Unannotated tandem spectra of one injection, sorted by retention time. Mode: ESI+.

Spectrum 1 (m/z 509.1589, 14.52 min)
218.920 = 29.0
219.103 = 37.0
226.950 = 17.6
251.070 = 55.3
265.072 = 21.0
266.094 = 26.0
267.104 = 38.5
269.078 = 20.2
269.104 = 17.2
270.089 = 27.9
280.136 = 20.6
281.079 = 100.0
299.099 = 23.7
507.182 = 36.3

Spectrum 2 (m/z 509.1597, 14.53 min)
90.975 = 15.9
123.042 = 19.5
179.067 = 15.9
182.891 = 12.2
245.092 = 12.7
251.069 = 69.6
252.071 = 12.9
265.090 = 14.3
269.073 = 17.7
281.079 = 100.0
299.093 = 17.0
443.956 = 11.1
507.170 = 12.2
507.204 = 11.6

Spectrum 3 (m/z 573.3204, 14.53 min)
133.104 = 16.7
239.978 = 15.6
243.173 = 33.7
243.940 = 25.2
251.070 = 14.5
255.127 = 14.5
345.243 = 100.0
346.241 = 19.2
349.149 = 27.0
350.151 = 16.7
441.208 = 18.4
516.340 = 14.2
570.316 = 22.0
571.278 = 17.7

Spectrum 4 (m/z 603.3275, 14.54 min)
115.965 = 16.9
222.122 = 16.5
226.952 = 22.4
227.958 = 21.5
234.987 = 18.6
345.247 = 100.0
346.234 = 21.5
349.143 = 51.5
361.228 = 22.4
538.276 = 17.7
601.164 = 20.3
601.303 = 30.8
601.399 = 27.4
601.551 = 27.0

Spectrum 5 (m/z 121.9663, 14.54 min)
79.051 = 16.5
81.071 = 19.5
92.100 = 29.0
121.966 = 100.0

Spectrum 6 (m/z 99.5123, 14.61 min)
78.997 = 25.5
85.935 = 6.2
88.004 = 62.0
89.001 = 38.5
97.010 = 100.0
98.006 = 22.3

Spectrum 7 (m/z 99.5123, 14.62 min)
78.998 = 13.5
79.997 = 5.1
83.997 = 4.5
88.004 = 53.3
89.003 = 12.5
94.000 = 7.9
97.010 = 100.0
98.008 = 31.0

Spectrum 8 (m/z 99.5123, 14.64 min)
78.999 = 25.5
87.004 = 13.0
88.004 = 91.9
89.001 = 26.7
97.010 = 100.0
98.006 = 38.9

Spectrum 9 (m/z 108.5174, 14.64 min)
77.998 = 15.6
86.008 = 4.4
87.004 = 100.0
96.009 = 45.8
97.011 = 8.0
98.015 = 8.3
106.015 = 7.0

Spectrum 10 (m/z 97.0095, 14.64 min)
77.002 = 17.4
87.004 = 66.7
88.004 = 57.3
97.010 = 100.0

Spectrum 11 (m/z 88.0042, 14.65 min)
78.000 = 100.0
78.996 = 20.5
86.006 = 55.9
88.005 = 80.2

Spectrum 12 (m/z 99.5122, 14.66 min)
77.999 = 8.3
78.998 = 21.5
83.995 = 4.5
84.945 = 7.6
87.005 = 28.1
88.004 = 68.9
89.002 = 18.4
90.999 = 4.2
96.009 = 22.7
97.009 = 100.0
98.008 = 48.7

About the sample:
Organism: Citrus sinensis
MS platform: maXis 4G
Preparation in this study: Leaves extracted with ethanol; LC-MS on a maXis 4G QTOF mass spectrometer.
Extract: ethanol
Method: maXis 4G LC-MS
Material: leaf
Dataset: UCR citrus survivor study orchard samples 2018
